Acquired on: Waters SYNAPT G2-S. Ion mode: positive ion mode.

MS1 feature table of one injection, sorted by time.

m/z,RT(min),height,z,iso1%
633.102,1.62,3.1e2,-,-
178.872,1.62,2.9e2,-,-
665.576,1.65,4.8e2,-,-
429.235,1.65,3.8e2,-,-
139.986,1.65,3.4e2,-,-
512.407,1.65,3.2e2,-,-
664.449,1.65,3.1e2,-,-
152.069,1.67,2.9e2,-,-
838.226,1.67,2.9e2,-,-
337.137,1.67,2.8e2,-,-
417.029,1.68,4.6e2,-,-
415.147,1.68,3.9e2,-,-
326.961,1.68,3.6e2,-,-
209.170,1.70,3.9e2,-,-
333.053,1.70,3.1e2,-,-
709.121,1.70,2.9e2,-,-
430.432,1.72,4.2e2,-,-
529.510,1.72,3.4e2,-,-
357.061,1.72,3.2e2,-,-
577.120,1.72,3.0e2,-,-
422.468,1.73,5.5e2,-,-
283.089,1.73,4.4e2,-,-
528.192,1.73,3.6e2,-,-
283.046,1.73,3.5e2,-,-
365.105,1.73,3.3e2,-,-
332.952,1.73,3.0e2,-,-
185.060,1.73,2.9e2,-,-
763.200,1.75,5.6e2,-,-
440.168,1.75,4.6e2,-,-
401.261,1.75,3.6e2,-,-
489.050,1.75,3.3e2,-,-
146.980,1.75,3.0e2,-,-
419.118,1.75,2.8e2,-,-
282.047,1.77,4.1e2,-,-
526.422,1.77,3.2e2,-,-
577.360,1.79,3.3e2,-,-
261.127,1.79,3.2e2,-,-
155.972,1.79,3.0e2,-,-
494.193,1.80,4.5e2,-,-
169.965,1.82,5.7e2,-,-
409.177,1.82,4.6e2,-,-
531.526,1.84,4.2e2,-,-
389.090,1.84,4.0e2,-,-
360.333,1.84,4.0e2,-,-
377.089,1.84,3.9e2,-,-
504.102,1.84,3.5e2,-,-
221.082,1.84,3.4e2,-,-
363.305,1.85,2.8e2,-,-
837.235,1.87,3.8e2,-,-
346.342,1.87,3.6e2,-,-
371.057,1.87,2.7e2,-,-
306.302,1.89,4.4e2,-,-
310.197,1.89,4.0e2,-,-
614.474,1.89,3.6e2,-,-
224.088,1.89,3.0e2,-,-
446.128,1.92,5.8e2,-,-
336.147,1.92,4.9e2,-,-
332.349,1.92,3.4e2,-,-
403.407,1.93,3.8e2,-,-
637.297,1.93,3.5e2,-,-
345.092,1.93,3.4e2,-,-
227.108,1.93,3.2e2,-,-
305.153,1.93,3.0e2,-,-
710.197,1.93,2.8e2,-,-
420.235,1.95,5.5e2,-,-
348.084,1.95,3.0e2,-,-
512.410,1.95,2.8e2,-,-
591.377,1.97,3.1e2,-,-
500.476,1.99,5.3e2,-,-
430.436,1.99,4.8e2,-,-
544.163,1.99,3.0e2,-,-
124.963,1.99,2.8e2,-,-
803.241,2.00,4.7e2,-,-
313.155,2.00,4.0e2,-,-
531.523,2.00,3.4e2,-,-
304.081,2.00,2.9e2,-,-
614.166,2.02,4.8e2,-,-
377.093,2.02,4.8e2,-,-
364.137,2.02,3.0e2,-,-
631.101,2.04,5.1e2,-,-
489.047,2.04,3.1e2,-,-
529.512,2.04,2.9e2,-,-
260.090,2.04,2.8e2,-,-
374.374,2.05,4.2e2,-,-
357.060,2.05,3.7e2,-,-
505.100,2.05,3.3e2,-,-
403.095,2.07,5.8e2,-,-
312.355,2.07,3.9e2,-,-
337.137,2.07,3.5e2,-,-
414.162,2.07,3.1e2,-,-
282.048,2.09,4.7e2,-,-
357.065,2.09,4.7e2,-,-
168.045,2.09,2.7e2,-,-
492.176,2.11,4.3e2,-,-
416.107,2.11,3.7e2,-,-
504.097,2.11,3.1e2,-,-
782.138,2.12,5.5e2,-,-
129.100,2.12,4.1e2,-,-
360.122,2.14,3.9e2,-,-
512.406,2.14,3.5e2,-,-
125.069,2.14,3.0e2,-,-
803.234,2.16,5.0e2,-,-
318.072,2.16,4.3e2,-,-
232.094,2.16,3.5e2,-,-
229.047,2.16,3.3e2,-,-
430.082,2.16,3.0e2,-,-
166.084,2.16,2.9e2,-,-
408.356,2.19,4.3e2,-,-
387.122,2.19,3.8e2,-,-
368.420,2.19,3.5e2,-,-
621.386,2.19,2.9e2,-,-
360.333,2.19,2.9e2,-,-
172.092,2.20,3.3e2,-,-
395.160,2.20,3.1e2,-,-
365.152,2.22,4.1e2,-,-
430.155,2.22,3.9e2,-,-
178.871,2.22,3.4e2,-,-
659.471,2.22,3.3e2,-,-
470.129,2.22,3.0e2,-,-
430.086,2.22,3.0e2,-,-
297.140,2.24,3.0e2,-,-
703.495,2.24,2.8e2,-,-
478.218,2.27,3.4e2,-,-
326.964,2.29,5.4e2,-,-
504.100,2.29,3.4e2,-,-
207.029,2.31,4.7e2,-,-
472.446,2.31,4.7e2,-,-
351.150,2.31,3.5e2,-,-
446.128,2.32,4.7e2,-,-
391.203,2.32,3.7e2,-,-
259.057,2.32,3.5e2,-,-
751.220,2.32,3.5e2,-,-
164.993,2.32,3.2e2,-,-
544.165,2.32,3.1e2,-,-
837.226,2.34,5.8e2,-,-
430.150,2.34,3.6e2,-,-
618.340,2.34,3.2e2,-,-
155.972,2.34,3.2e2,-,-
593.434,2.34,3.0e2,-,-
404.092,2.34,3.0e2,-,-
332.302,2.36,4.7e2,-,-
415.150,2.36,3.3e2,-,-
533.338,2.36,3.2e2,-,-
165.111,2.36,2.7e2,-,-
523.592,2.37,3.3e2,-,-
614.174,2.39,5.1e2,-,-
152.069,2.39,3.8e2,-,-
360.120,2.39,3.6e2,-,-
505.098,2.41,3.7e2,-,-
529.511,2.41,3.5e2,-,-
332.183,2.41,3.5e2,-,-
178.131,2.41,3.2e2,-,-
429.081,2.43,4.4e2,-,-
763.199,2.43,4.2e2,-,-
361.063,2.43,4.2e2,-,-
327.376,2.43,4.1e2,-,-
199.178,2.43,3.4e2,-,-
363.305,2.43,3.3e2,-,-
453.201,2.43,3.3e2,-,-
395.160,2.43,3.0e2,-,-
304.079,2.43,3.0e2,-,-
333.060,2.43,2.9e2,-,-
373.180,2.45,3.3e2,-,-
723.458,2.45,3.2e2,-,-
600.459,2.45,2.8e2,-,-
321.126,2.47,3.8e2,-,-
637.460,2.47,3.1e2,-,-
468.381,2.47,3.0e2,-,-
185.061,2.47,3.0e2,-,-
526.424,2.47,2.8e2,-,-
445.284,2.49,5.0e2,-,-
266.116,2.49,4.7e2,-,-
326.960,2.49,3.3e2,-,-
297.139,2.49,3.1e2,-,-
306.302,2.51,4.3e2,-,-
277.100,2.51,3.2e2,-,-
242.281,2.51,3.1e2,-,-
413.260,2.51,3.0e2,-,-
139.986,2.51,3.0e2,-,-
502.495,2.51,2.9e2,-,-
305.152,2.52,3.9e2,-,-
360.334,2.52,3.3e2,-,-
429.231,2.52,3.2e2,-,-
403.096,2.54,4.8e2,-,-
375.208,2.54,3.9e2,-,-
224.087,2.54,2.9e2,-,-
342.011,2.54,2.8e2,-,-
838.222,2.56,3.8e2,-,-
278.097,2.57,5.5e2,-,-
373.181,2.57,5.0e2,-,-
539.156,2.57,3.0e2,-,-
400.978,2.57,2.8e2,-,-
764.208,2.59,4.2e2,-,-
531.525,2.59,4.1e2,-,-
275.091,2.59,3.3e2,-,-
543.559,2.59,2.7e2,-,-
165.111,2.61,3.7e2,-,-
178.131,2.61,2.8e2,-,-
837.226,2.63,5.7e2,-,-
556.432,2.63,3.7e2,-,-
